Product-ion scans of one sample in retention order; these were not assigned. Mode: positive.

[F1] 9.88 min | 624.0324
mz 331.955 intens 2
mz 393.970 intens 4
mz 413.976 intens 2
mz 455.986 intens 4
mz 475.993 intens 4
mz 477.989 intens 7
mz 540.005 intens 13
mz 558.016 intens 4
mz 622.028 intens 100
mz 624.034 intens 3

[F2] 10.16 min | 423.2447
mz 170.994 intens 88
mz 173.008 intens 84
mz 174.986 intens 94
mz 181.050 intens 61
mz 185.009 intens 88
mz 189.003 intens 100
mz 199.000 intens 61
mz 341.195 intens 66
mz 343.192 intens 61
mz 359.205 intens 64

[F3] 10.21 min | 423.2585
mz 158.997 intens 83
mz 170.998 intens 75
mz 173.013 intens 88
mz 174.992 intens 90
mz 176.989 intens 58
mz 184.990 intens 81
mz 185.015 intens 70
mz 189.008 intens 69
mz 199.030 intens 60
mz 341.204 intens 100

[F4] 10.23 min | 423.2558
mz 158.997 intens 67
mz 170.997 intens 88
mz 173.011 intens 100
mz 174.994 intens 72
mz 181.055 intens 51
mz 184.987 intens 74
mz 185.013 intens 51
mz 186.986 intens 54
mz 189.008 intens 79
mz 199.004 intens 58

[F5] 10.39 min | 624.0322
mz 331.953 intens 3
mz 393.970 intens 4
mz 413.976 intens 3
mz 455.987 intens 4
mz 475.993 intens 5
mz 477.988 intens 6
mz 540.005 intens 14
mz 558.015 intens 4
mz 622.029 intens 100
mz 624.031 intens 4

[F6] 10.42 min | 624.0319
mz 393.970 intens 4
mz 413.975 intens 2
mz 455.984 intens 3
mz 475.993 intens 3
mz 477.988 intens 6
mz 540.006 intens 15
mz 541.004 intens 2
mz 558.014 intens 5
mz 622.029 intens 100
mz 624.033 intens 4

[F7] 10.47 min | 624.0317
mz 393.970 intens 3
mz 413.976 intens 3
mz 455.986 intens 3
mz 475.992 intens 3
mz 477.989 intens 6
mz 540.005 intens 12
mz 541.008 intens 2
mz 558.017 intens 4
mz 622.028 intens 100
mz 624.032 intens 2

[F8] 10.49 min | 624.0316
mz 393.970 intens 4
mz 413.974 intens 3
mz 415.969 intens 3
mz 455.987 intens 3
mz 475.993 intens 4
mz 477.989 intens 5
mz 540.004 intens 14
mz 558.016 intens 6
mz 622.028 intens 100
mz 624.032 intens 3

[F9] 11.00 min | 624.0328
mz 393.970 intens 3
mz 415.971 intens 2
mz 455.986 intens 3
mz 475.993 intens 3
mz 477.988 intens 5
mz 540.006 intens 12
mz 541.008 intens 2
mz 558.015 intens 5
mz 622.029 intens 100
mz 624.032 intens 3

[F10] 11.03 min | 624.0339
mz 331.954 intens 2
mz 393.970 intens 4
mz 413.976 intens 3
mz 455.989 intens 3
mz 475.994 intens 5
mz 477.987 intens 5
mz 540.006 intens 15
mz 558.018 intens 5
mz 622.029 intens 100
mz 624.033 intens 3

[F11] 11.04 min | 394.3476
mz 134.095 intens 30
mz 156.977 intens 9
mz 158.994 intens 10
mz 170.995 intens 9
mz 173.009 intens 20
mz 174.992 intens 11
mz 181.053 intens 10
mz 210.997 intens 10
mz 331.176 intens 10
mz 394.345 intens 100

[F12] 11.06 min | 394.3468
mz 115.964 intens 22
mz 130.998 intens 9
mz 134.098 intens 17
mz 174.987 intens 10
mz 184.984 intens 14
mz 187.026 intens 8
mz 189.005 intens 14
mz 227.055 intens 7
mz 323.255 intens 10
mz 394.347 intens 100

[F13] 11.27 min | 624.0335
mz 393.971 intens 5
mz 413.976 intens 3
mz 415.973 intens 3
mz 455.986 intens 4
mz 475.992 intens 3
mz 477.989 intens 6
mz 540.005 intens 18
mz 558.018 intens 4
mz 622.028 intens 100
mz 624.031 intens 4

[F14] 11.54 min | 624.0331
mz 393.972 intens 4
mz 413.977 intens 3
mz 415.972 intens 3
mz 455.987 intens 4
mz 475.992 intens 4
mz 477.988 intens 5
mz 540.005 intens 16
mz 558.015 intens 6
mz 622.029 intens 100
mz 624.034 intens 3

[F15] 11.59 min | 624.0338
mz 351.961 intens 3
mz 393.972 intens 4
mz 413.975 intens 2
mz 455.987 intens 3
mz 475.995 intens 3
mz 477.989 intens 6
mz 540.007 intens 14
mz 558.016 intens 4
mz 622.029 intens 100
mz 624.036 intens 2

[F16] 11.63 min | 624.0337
mz 393.968 intens 4
mz 413.976 intens 3
mz 415.972 intens 3
mz 455.986 intens 2
mz 475.994 intens 3
mz 477.990 intens 6
mz 540.005 intens 15
mz 558.015 intens 5
mz 622.029 intens 100
mz 624.033 intens 3

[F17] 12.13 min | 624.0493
mz 331.961 intens 2
mz 393.980 intens 4
mz 413.985 intens 3
mz 476.005 intens 3
mz 478.000 intens 6
mz 540.019 intens 13
mz 541.019 intens 2
mz 558.030 intens 4
mz 622.043 intens 100
mz 624.050 intens 3

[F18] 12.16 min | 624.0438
mz 393.974 intens 5
mz 413.984 intens 2
mz 415.980 intens 3
mz 455.994 intens 3
mz 476.003 intens 3
mz 477.995 intens 5
mz 540.013 intens 14
mz 558.023 intens 4
mz 622.039 intens 100
mz 624.043 intens 3

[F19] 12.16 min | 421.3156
mz 115.986 intens 12
mz 149.026 intens 18
mz 153.023 intens 15
mz 159.004 intens 13
mz 174.992 intens 16
mz 175.038 intens 13
mz 185.014 intens 12
mz 309.189 intens 14
mz 365.251 intens 25
mz 421.317 intens 100

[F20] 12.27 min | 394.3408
mz 105.939 intens 11
mz 130.997 intens 14
mz 134.096 intens 33
mz 155.069 intens 9
mz 174.985 intens 13
mz 176.001 intens 9
mz 184.982 intens 14
mz 323.258 intens 17
mz 333.228 intens 9
mz 394.343 intens 100

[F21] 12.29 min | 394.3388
mz 133.087 intens 4
mz 134.094 intens 18
mz 135.099 intens 4
mz 142.995 intens 3
mz 174.998 intens 3
mz 226.946 intens 2
mz 322.245 intens 6
mz 323.254 intens 4
mz 324.255 intens 2
mz 394.339 intens 100

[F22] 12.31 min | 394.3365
mz 106.062 intens 1
mz 134.093 intens 18
mz 135.097 intens 2
mz 322.245 intens 2
mz 323.251 intens 5
mz 324.254 intens 1
mz 394.337 intens 100

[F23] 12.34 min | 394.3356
mz 106.063 intens 1
mz 133.084 intens 1
mz 134.093 intens 17
mz 135.095 intens 2
mz 154.981 intens 1
mz 283.218 intens 1
mz 322.245 intens 3
mz 323.250 intens 4
mz 323.318 intens 1
mz 394.335 intens 100

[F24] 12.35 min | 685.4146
mz 157.115 intens 18
mz 162.130 intens 14
mz 168.135 intens 15
mz 177.168 intens 16
mz 184.066 intens 23
mz 369.252 intens 13
mz 397.274 intens 17
mz 646.589 intens 13
mz 683.408 intens 15
mz 685.412 intens 100

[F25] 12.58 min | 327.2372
mz 107.058 intens 9
mz 117.962 intens 9
mz 215.895 intens 17
mz 230.872 intens 12
mz 233.906 intens 14
mz 235.898 intens 15
mz 243.893 intens 12
mz 247.250 intens 10
mz 252.120 intens 9
mz 327.237 intens 100

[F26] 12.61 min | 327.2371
mz 136.091 intens 9
mz 165.124 intens 10
mz 215.894 intens 18
mz 238.885 intens 22
mz 256.267 intens 13
mz 269.157 intens 10
mz 283.214 intens 10
mz 285.161 intens 20
mz 325.221 intens 12
mz 327.237 intens 100

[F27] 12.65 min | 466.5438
mz 140.069 intens 13
mz 145.019 intens 12
mz 158.967 intens 19
mz 185.012 intens 16
mz 213.047 intens 16
mz 227.063 intens 15
mz 298.350 intens 17
mz 321.166 intens 13
mz 423.277 intens 15
mz 466.546 intens 100

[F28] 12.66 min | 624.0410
mz 331.958 intens 2
mz 393.973 intens 4
mz 455.994 intens 5
mz 475.998 intens 5
mz 477.995 intens 7
mz 540.012 intens 16
mz 541.015 intens 3
mz 558.023 intens 6
mz 622.036 intens 100
mz 624.042 intens 3

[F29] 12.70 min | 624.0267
mz 331.947 intens 3
mz 393.966 intens 4
mz 413.974 intens 2
mz 455.981 intens 3
mz 475.987 intens 3
mz 477.983 intens 6
mz 539.999 intens 12
mz 558.008 intens 6
mz 622.021 intens 100
mz 624.025 intens 4

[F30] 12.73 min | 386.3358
mz 99.977 intens 8
mz 114.093 intens 8
mz 135.115 intens 16
mz 177.165 intens 8
mz 181.046 intens 8
mz 338.324 intens 8
mz 356.290 intens 8
mz 371.315 intens 12
mz 377.700 intens 8
mz 386.333 intens 100

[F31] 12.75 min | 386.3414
mz 139.115 intens 11
mz 158.968 intens 12
mz 163.108 intens 11
mz 213.038 intens 12
mz 303.303 intens 11
mz 339.340 intens 12
mz 343.800 intens 15
mz 352.841 intens 13
mz 356.290 intens 11
mz 386.344 intens 100

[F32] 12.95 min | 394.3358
mz 133.948 intens 10
mz 134.092 intens 43
mz 149.025 intens 14
mz 173.989 intens 12
mz 184.878 intens 10
mz 206.113 intens 12
mz 292.253 intens 11
mz 305.667 intens 10
mz 355.225 intens 10
mz 394.335 intens 100

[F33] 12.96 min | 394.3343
mz 134.094 intens 12
mz 137.088 intens 8
mz 195.119 intens 8
mz 221.107 intens 8
mz 231.131 intens 9
mz 235.119 intens 8
mz 236.120 intens 8
mz 245.923 intens 8
mz 323.254 intens 11
mz 394.336 intens 100

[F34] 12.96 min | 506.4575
mz 105.069 intens 10
mz 190.900 intens 10
mz 207.058 intens 9
mz 240.930 intens 9
mz 280.171 intens 9
mz 287.169 intens 11
mz 325.147 intens 10
mz 504.292 intens 11
mz 504.426 intens 14
mz 506.456 intens 100

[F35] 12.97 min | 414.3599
mz 116.046 intens 14
mz 188.152 intens 20
mz 231.077 intens 14
mz 237.214 intens 15
mz 245.870 intens 14
mz 275.252 intens 15
mz 301.122 intens 16
mz 302.146 intens 14
mz 327.212 intens 15
mz 414.359 intens 100

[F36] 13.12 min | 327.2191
mz 99.081 intens 11
mz 158.188 intens 10
mz 159.019 intens 13
mz 186.216 intens 16
mz 203.880 intens 15
mz 215.880 intens 22
mz 235.888 intens 10
mz 284.288 intens 15
mz 325.200 intens 19
mz 327.220 intens 100

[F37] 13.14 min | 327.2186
mz 98.954 intens 18
mz 155.061 intens 12
mz 186.215 intens 22
mz 215.883 intens 27
mz 217.878 intens 16
mz 232.853 intens 13
mz 240.869 intens 20
mz 256.883 intens 13
mz 325.205 intens 15
mz 327.218 intens 100

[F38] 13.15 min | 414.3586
mz 116.044 intens 5
mz 172.106 intens 6
mz 173.981 intens 6
mz 213.116 intens 6
mz 247.086 intens 6
mz 247.158 intens 6
mz 301.130 intens 6
mz 321.233 intens 5
mz 389.215 intens 5
mz 414.360 intens 100

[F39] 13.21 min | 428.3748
mz 128.911 intens 5
mz 139.100 intens 4
mz 171.114 intens 5
mz 186.123 intens 5
mz 209.133 intens 5
mz 247.011 intens 5
mz 277.134 intens 5
mz 339.157 intens 4
mz 388.200 intens 5
mz 428.374 intens 100

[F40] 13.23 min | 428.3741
mz 145.056 intens 6
mz 171.098 intens 6
mz 202.110 intens 6
mz 246.168 intens 6
mz 300.212 intens 6
mz 331.296 intens 6
mz 365.216 intens 7
mz 426.278 intens 6
mz 426.362 intens 11
mz 428.371 intens 100

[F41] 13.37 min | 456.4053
mz 162.104 intens 14
mz 172.130 intens 11
mz 175.013 intens 10
mz 191.135 intens 9
mz 231.188 intens 10
mz 233.147 intens 8
mz 335.038 intens 9
mz 358.280 intens 11
mz 371.205 intens 8
mz 456.406 intens 100

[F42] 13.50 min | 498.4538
mz 137.135 intens 8
mz 155.855 intens 9
mz 247.180 intens 7
mz 284.805 intens 8
mz 289.036 intens 8
mz 365.191 intens 8
mz 403.361 intens 9
mz 438.429 intens 10
mz 496.432 intens 9
mz 498.456 intens 100

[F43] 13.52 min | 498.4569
mz 158.965 intens 8
mz 165.922 intens 7
mz 169.086 intens 7
mz 264.263 intens 6
mz 383.294 intens 7
mz 420.230 intens 7
mz 459.798 intens 6
mz 495.562 intens 7
mz 496.448 intens 6
mz 498.456 intens 100

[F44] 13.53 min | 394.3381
mz 89.057 intens 11
mz 121.987 intens 12
mz 134.091 intens 24
mz 147.115 intens 19
mz 165.083 intens 11
mz 166.165 intens 12
mz 215.056 intens 11
mz 347.217 intens 13
mz 392.317 intens 11
mz 394.337 intens 100

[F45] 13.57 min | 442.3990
mz 53.031 intens 8
mz 201.076 intens 7
mz 326.207 intens 7
mz 327.219 intens 7
mz 353.682 intens 7
mz 384.146 intens 8
mz 417.037 intens 6
mz 426.396 intens 6
mz 439.504 intens 7
mz 442.400 intens 100

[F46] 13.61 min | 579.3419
mz 109.105 intens 15
mz 179.066 intens 13
mz 284.818 intens 11
mz 303.079 intens 12
mz 338.182 intens 14
mz 354.292 intens 12
mz 406.238 intens 13
mz 443.146 intens 12
mz 502.402 intens 14
mz 579.345 intens 100

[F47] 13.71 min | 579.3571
mz 107.968 intens 9
mz 155.069 intens 8
mz 208.877 intens 12
mz 327.249 intens 8
mz 511.272 intens 10
mz 535.044 intens 8
mz 545.323 intens 10
mz 577.388 intens 16
mz 577.464 intens 12
mz 579.354 intens 100

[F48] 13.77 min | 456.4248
mz 128.146 intens 9
mz 162.922 intens 10
mz 187.109 intens 8
mz 219.101 intens 9
mz 231.146 intens 10
mz 233.188 intens 9
mz 244.169 intens 8
mz 317.216 intens 9
mz 400.314 intens 11
mz 456.425 intens 100

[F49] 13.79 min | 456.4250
mz 140.065 intens 7
mz 217.127 intens 6
mz 273.173 intens 7
mz 287.163 intens 7
mz 331.196 intens 7
mz 340.341 intens 6
mz 414.068 intens 7
mz 452.962 intens 7
mz 454.404 intens 7
mz 456.423 intens 100

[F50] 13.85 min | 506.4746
mz 109.101 intens 13
mz 158.963 intens 12
mz 224.078 intens 14
mz 243.126 intens 16
mz 255.056 intens 14
mz 327.237 intens 14
mz 337.151 intens 12
mz 434.382 intens 17
mz 503.416 intens 21
mz 506.476 intens 100

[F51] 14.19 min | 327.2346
mz 158.964 intens 12
mz 184.857 intens 12
mz 186.223 intens 29
mz 215.892 intens 12
mz 216.893 intens 13
mz 220.872 intens 17
mz 230.876 intens 12
mz 234.903 intens 15
mz 263.889 intens 14
mz 327.236 intens 100

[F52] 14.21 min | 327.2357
mz 158.964 intens 15
mz 186.225 intens 40
mz 212.886 intens 12
mz 215.891 intens 19
mz 216.895 intens 16
mz 217.895 intens 12
mz 230.881 intens 12
mz 233.904 intens 28
mz 243.888 intens 17
mz 327.233 intens 100

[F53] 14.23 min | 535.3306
mz 158.965 intens 10
mz 298.955 intens 10
mz 319.013 intens 11
mz 342.195 intens 9
mz 408.793 intens 10
mz 532.377 intens 12
mz 532.407 intens 11
mz 533.373 intens 11
mz 533.488 intens 20
mz 535.332 intens 100

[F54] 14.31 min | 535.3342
mz 186.062 intens 14
mz 242.174 intens 18
mz 303.205 intens 13
mz 312.988 intens 13
mz 369.140 intens 14
mz 405.897 intens 14
mz 489.183 intens 15
mz 532.364 intens 13
mz 533.489 intens 26
mz 535.334 intens 100

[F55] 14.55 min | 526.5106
mz 136.082 intens 11
mz 259.171 intens 9
mz 268.945 intens 10
mz 270.892 intens 9
mz 318.947 intens 12
mz 394.222 intens 12
mz 441.977 intens 10
mz 463.269 intens 10
mz 507.507 intens 9
mz 526.510 intens 100

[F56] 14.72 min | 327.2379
mz 121.947 intens 14
mz 192.875 intens 13
mz 202.871 intens 17
mz 215.896 intens 23
mz 220.881 intens 13
mz 233.903 intens 16
mz 234.907 intens 17
mz 235.899 intens 13
mz 325.224 intens 17
mz 327.237 intens 100

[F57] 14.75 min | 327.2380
mz 165.024 intens 11
mz 186.225 intens 42
mz 192.878 intens 16
mz 215.894 intens 12
mz 220.873 intens 12
mz 222.868 intens 11
mz 243.890 intens 14
mz 245.887 intens 17
mz 325.221 intens 17
mz 327.238 intens 100

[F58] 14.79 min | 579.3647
mz 271.174 intens 11
mz 343.781 intens 14
mz 345.024 intens 12
mz 373.110 intens 11
mz 373.246 intens 12
mz 380.395 intens 16
mz 410.229 intens 11
mz 417.187 intens 11
mz 577.413 intens 12
mz 579.364 intens 100

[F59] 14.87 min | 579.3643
mz 141.104 intens 7
mz 167.874 intens 10
mz 237.127 intens 8
mz 243.084 intens 7
mz 287.127 intens 11
mz 343.231 intens 10
mz 345.249 intens 15
mz 385.116 intens 7
mz 537.352 intens 9
mz 579.368 intens 100

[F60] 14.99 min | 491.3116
mz 155.035 intens 9
mz 158.968 intens 9
mz 299.351 intens 9
mz 315.197 intens 10
mz 354.988 intens 9
mz 393.076 intens 9
mz 400.278 intens 9
mz 451.386 intens 9
mz 489.358 intens 13
mz 491.309 intens 100

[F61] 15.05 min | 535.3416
mz 140.089 intens 16
mz 186.016 intens 13
mz 284.832 intens 14
mz 318.800 intens 14
mz 387.779 intens 13
mz 488.402 intens 16
mz 517.202 intens 13
mz 533.228 intens 13
mz 533.395 intens 14
mz 535.340 intens 100

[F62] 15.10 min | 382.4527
mz 145.114 intens 18
mz 169.023 intens 13
mz 213.022 intens 12
mz 214.013 intens 11
mz 214.268 intens 14
mz 232.104 intens 11
mz 240.282 intens 12
mz 248.131 intens 14
mz 343.240 intens 26
mz 382.451 intens 100

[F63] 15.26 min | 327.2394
mz 126.972 intens 18
mz 186.227 intens 35
mz 192.878 intens 32
mz 222.866 intens 19
mz 228.910 intens 21
mz 233.913 intens 25
mz 238.888 intens 20
mz 245.886 intens 19
mz 261.899 intens 21
mz 327.238 intens 100

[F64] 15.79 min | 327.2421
mz 158.971 intens 19
mz 186.233 intens 17
mz 215.898 intens 22
mz 217.897 intens 24
mz 233.910 intens 14
mz 234.910 intens 14
mz 238.886 intens 15
mz 245.889 intens 23
mz 325.223 intens 14
mz 327.243 intens 100

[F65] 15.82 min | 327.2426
mz 115.969 intens 21
mz 126.973 intens 20
mz 186.227 intens 29
mz 192.882 intens 18
mz 215.903 intens 35
mz 220.880 intens 21
mz 230.874 intens 27
mz 233.908 intens 42
mz 243.898 intens 25
mz 327.241 intens 100

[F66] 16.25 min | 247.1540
mz 107.055 intens 10
mz 124.081 intens 100
mz 125.084 intens 11
mz 148.080 intens 28
mz 149.082 intens 5
mz 165.105 intens 14
mz 166.109 intens 2
mz 189.105 intens 5
mz 206.130 intens 2
mz 230.127 intens 2

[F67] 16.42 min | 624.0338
mz 351.960 intens 2
mz 393.971 intens 5
mz 413.975 intens 2
mz 455.986 intens 3
mz 475.992 intens 4
mz 477.989 intens 6
mz 540.006 intens 14
mz 558.016 intens 4
mz 622.030 intens 100
mz 624.034 intens 3

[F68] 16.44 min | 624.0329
mz 393.970 intens 5
mz 413.973 intens 3
mz 415.975 intens 2
mz 455.987 intens 4
mz 475.991 intens 4
mz 477.988 intens 5
mz 540.005 intens 16
mz 558.015 intens 6
mz 622.029 intens 100
mz 624.033 intens 4

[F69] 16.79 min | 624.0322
mz 331.953 intens 2
mz 393.970 intens 3
mz 413.976 intens 3
mz 455.985 intens 3
mz 475.991 intens 3
mz 477.987 intens 5
mz 540.004 intens 13
mz 558.012 intens 4
mz 622.028 intens 100
mz 624.031 intens 2

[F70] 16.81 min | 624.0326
mz 393.970 intens 4
mz 413.975 intens 3
mz 415.972 intens 2
mz 455.986 intens 3
mz 475.992 intens 4
mz 477.988 intens 6
mz 540.004 intens 14
mz 558.015 intens 4
mz 622.029 intens 100
mz 624.031 intens 2

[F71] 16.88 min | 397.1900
mz 113.963 intens 21
mz 115.959 intens 100
mz 133.974 intens 30
mz 141.960 intens 27
mz 168.005 intens 16
mz 206.968 intens 17
mz 238.871 intens 21
mz 274.944 intens 14
mz 299.330 intens 16
mz 316.978 intens 17

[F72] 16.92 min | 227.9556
mz 97.968 intens 53
mz 100.932 intens 100
mz 105.935 intens 21
mz 117.934 intens 34
mz 118.942 intens 42
mz 128.948 intens 17
mz 135.944 intens 27
mz 141.957 intens 31
mz 145.929 intens 58
mz 163.939 intens 50

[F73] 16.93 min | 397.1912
mz 113.963 intens 23
mz 115.958 intens 100
mz 133.969 intens 16
mz 243.939 intens 11
mz 256.892 intens 12
mz 295.983 intens 18
mz 331.957 intens 12
mz 353.953 intens 16
mz 371.969 intens 11
mz 373.958 intens 25

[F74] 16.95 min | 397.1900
mz 97.969 intens 17
mz 115.959 intens 100
mz 133.970 intens 17
mz 186.958 intens 17
mz 238.870 intens 23
mz 247.934 intens 15
mz 269.937 intens 16
mz 316.983 intens 19
mz 373.962 intens 27
mz 393.974 intens 19

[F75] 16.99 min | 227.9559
mz 96.978 intens 17
mz 97.968 intens 49
mz 100.931 intens 58
mz 117.934 intens 36
mz 118.944 intens 46
mz 128.937 intens 26
mz 135.943 intens 20
mz 141.961 intens 33
mz 145.929 intens 100
mz 163.939 intens 40

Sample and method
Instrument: maXis
Sample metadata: run type: blank; method: organic extract, maXis
Dataset: Human dataset
Repository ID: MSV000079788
